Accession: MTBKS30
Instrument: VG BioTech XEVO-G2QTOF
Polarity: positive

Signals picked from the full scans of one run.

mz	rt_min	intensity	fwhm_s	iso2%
171.147	4.03	1.6e2	3	-
251.174	4.03	1.4e2	4	-
777.257	4.04	4.0e2	2	-
653.252	4.04	1.9e2	2	-
402.174	4.04	1.5e2	2	-
611.148	4.04	1.4e2	1	-
127.038	4.04	2.1e2	2	-
572.266	4.04	1.6e2	3	-
491.656	4.04	1.2e2	2	-
355.108	4.05	2.8e2	2	-
231.051	4.05	2.3e2	2	-
171.992	4.05	1.3e2	2	-
396.079	4.05	1.3e2	3	-
186.957	4.05	1.4e2	6	-
777.243	4.06	3.0e2	3	-
535.145	4.06	1.2e2	7	-
503.070	4.07	2.0e2	5	-
467.122	4.07	1.9e2	4	-
141.091	4.07	1.4e2	4	-
301.035	4.08	4.0e2	4	-
606.262	4.08	1.7e2	6	-
110.020	4.12	3.8e2	7	-
141.959	4.12	1.5e2	7	-
951.138	4.13	1.5e2	5	-
950.109	4.15	1.8e2	2	-
950.156	4.17	1.2e2	3	-
357.094	4.17	2.7e2	3	-
662.264	4.17	1.5e2	2	-
442.220	4.17	1.2e2	2	-
221.150	4.17	1.2e2	4	-
821.280	4.18	2.5e2	2	-
653.152	4.18	2.0e2	5	-
357.106	4.18	1.6e2	5	-
671.160	4.19	2.6e2	3	-
128.951	4.19	2.2e2	8	-
186.954	4.19	2.2e2	3	-
821.291	4.19	2.2e2	4	-
169.973	4.19	1.5e2	6	-
315.132	4.19	3.1e2	3	-
595.184	4.20	4.1e2	4	-
614.200	4.20	2.1e2	4	-
251.130	4.20	1.4e2	9	-
355.098	4.21	2.5e2	7	-
148.062	4.21	1.1e2	8	-
233.115	4.21	3.0e2	7	-
666.223	4.21	2.5e2	6	-
465.110	4.21	2.4e2	4	-
648.211	4.21	1.9e2	4	-
667.228	4.21	1.8e2	4	-
158.001	4.21	1.3e2	10	-
527.195	4.22	3.7e2	6	-
549.175	4.22	1.9e2	5	-
527.187	4.25	2.9e2	6	-
509.187	4.25	1.7e2	5	-
499.192	4.25	1.4e2	5	-
705.244	4.26	3.0e2	4	-
706.226	4.26	2.0e2	4	-
155.105	4.26	1.7e2	4	-
636.253	4.26	1.6e2	8	-
197.117	4.27	4.0e2	4	-
357.099	4.27	2.5e2	4	-
695.292	4.27	1.8e2	6	-
583.214	4.27	1.4e2	3	-
193.156	4.27	1.4e2	6	-
501.202	4.28	2.6e2	5	-
371.147	4.28	2.6e2	4	-
515.225	4.28	1.7e2	5	-
641.152	4.28	1.7e2	7	-
197.111	4.28	1.4e2	6	-
547.224	4.29	2.8e2	6	-
130.962	4.29	2.2e2	3	-
373.138	4.29	1.5e2	6	-
591.139	4.29	1.5e2	5	-
543.187	4.29	1.4e2	5	-
207.141	4.29	1.4e2	9	-
629.198	4.30	3.4e2	4	-
493.187	4.30	2.2e2	7	-
591.162	4.30	1.6e2	4	-
341.139	4.32	2.4e2	4	-
650.239	4.32	2.0e2	6	-
637.160	4.33	2.6e2	4	-
135.081	4.34	1.2e2	4	-
484.197	4.35	2.6e2	5	-
137.059	4.35	1.1e2	8	-
565.167	4.36	3.2e2	5	-
169.978	4.36	2.7e2	10	-
595.183	4.36	2.4e2	7	-
128.948	4.36	1.4e2	4	-
405.132	4.39	3.3e2	4	-
141.092	4.39	2.3e2	6	-
519.198	4.39	1.5e2	4	-
171.993	4.39	1.3e2	4	-
199.993	4.39	1.1e2	4	-
405.122	4.39	3.0e2	5	-
181.121	4.39	1.4e2	12	-
130.966	4.40	2.7e2	6	-
110.015	4.40	2.1e2	3	-
580.211	4.40	1.9e2	3	-
127.040	4.40	1.4e2	6	-
503.195	4.41	2.4e2	2	-
595.170	4.41	2.9e2	2	-
448.222	4.41	1.5e2	3	-
580.192	4.42	1.6e2	4	-
651.222	4.43	4.0e2	3	-
479.122	4.43	3.9e2	4	-
371.201	4.43	3.5e2	3	-
141.087	4.43	1.8e2	11	-
620.245	4.43	1.6e2	5	-
181.128	4.43	1.3e2	4	-
931.418	4.43	3.3e2	4	-
621.116	4.43	3.2e2	2	-
931.155	4.43	2.8e2	4	-
192.145	4.43	2.3e2	3	-
509.183	4.43	1.5e2	4	-
503.182	4.43	1.2e2	3	-
745.124	4.45	3.6e2	4	-
930.670	4.45	3.3e2	7	-
610.152	4.45	2.1e2	4	-
169.975	4.45	1.9e2	3	-
113.017	4.45	1.1e2	3	-
620.950	4.45	2.3e2	3	-
930.427	4.45	1.8e2	3	-
581.178	4.45	1.6e2	4	-
627.165	4.45	1.3e2	6	-
930.910	4.46	3.2e2	2	-
251.128	4.46	1.7e2	4	-
186.957	4.46	1.7e2	4	-
607.152	4.46	1.3e2	4	-
611.166	4.46	1.3e2	6	-
588.245	4.47	2.2e2	7	-
584.230	4.47	2.0e2	5	-
195.137	4.47	2.0e2	3	-
128.948	4.47	1.8e2	9	-
586.255	4.48	2.8e2	5	-
149.044	4.48	2.2e2	4	-
285.112	4.48	1.9e2	6	-
154.990	4.48	1.8e2	8	-
182.983	4.48	1.7e2	13	-
678.226	4.49	3.4e2	5	-
588.273	4.49	2.5e2	6	-
225.596	4.53	1.4e2	8	-
149.133	4.55	2.1e2	7	-
135.117	4.56	1.3e2	7	-
186.952	4.58	2.3e2	4	-
536.118	4.58	1.8e2	3	-
173.127	4.58	1.1e2	5	-
163.043	4.58	1.9e2	7	-
211.131	4.58	1.7e2	6	-
835.246	4.59	1.5e2	3	-
254.152	4.59	1.1e2	4	-
835.268	4.60	2.6e2	4	-
159.063	4.60	1.8e2	4	-
209.160	4.60	1.6e2	2	-
147.932	4.60	1.3e2	12	-
159.067	4.60	2.2e2	4	-
535.083	4.60	1.3e2	5	-
563.200	4.60	1.2e2	5	-
169.982	4.60	1.2e2	3	-
169.972	4.60	1.2e2	4	-
727.193	4.61	2.5e2	4	-
579.211	4.61	1.7e2	1	-
607.796	4.61	1.1e2	3	-
608.296	4.62	3.3e2	3	-
112.017	4.62	2.8e2	12	-
835.302	4.62	1.5e2	1	-
609.286	4.62	1.4e2	2	-
707.257	4.62	2.2e2	2	-
590.289	4.62	1.8e2	2	-
102.036	4.62	1.4e2	4	-
499.201	4.62	1.2e2	7	-
236.144	4.63	1.4e2	8	-
777.222	4.63	1.2e2	5	-
778.257	4.63	2.2e2	4	-
355.108	4.63	1.7e2	6	-
563.186	4.63	1.4e2	5	-
233.116	4.63	1.3e2	3	-
588.263	4.64	2.5e2	4	-
423.103	4.64	1.7e2	4	-
836.298	4.64	1.2e2	5	-
110.019	4.67	3.1e2	9	-
191.137	4.67	3.0e2	3	-
186.947	4.67	1.4e2	5	-
215.109	4.67	1.2e2	4	-
590.277	4.69	4.1e2	5	-
163.042	4.69	2.8e2	4	-
664.204	4.69	2.7e2	7	-
130.967	4.69	2.1e2	5	-
606.282	4.69	1.7e2	5	-
125.096	4.69	1.3e2	4	-
171.988	4.70	1.9e2	6	-
535.217	4.70	1.1e2	3	-
563.208	4.70	1.5e2	3	-
606.270	4.71	2.4e2	4	-
209.155	4.71	1.6e2	5	-
546.201	4.72	2.3e2	4	-
645.191	4.72	1.6e2	2	-
130.964	4.72	3.2e2	2	-
463.120	4.72	2.4e2	2	-
636.248	4.72	1.8e2	4	-
690.225	4.72	1.6e2	2	-
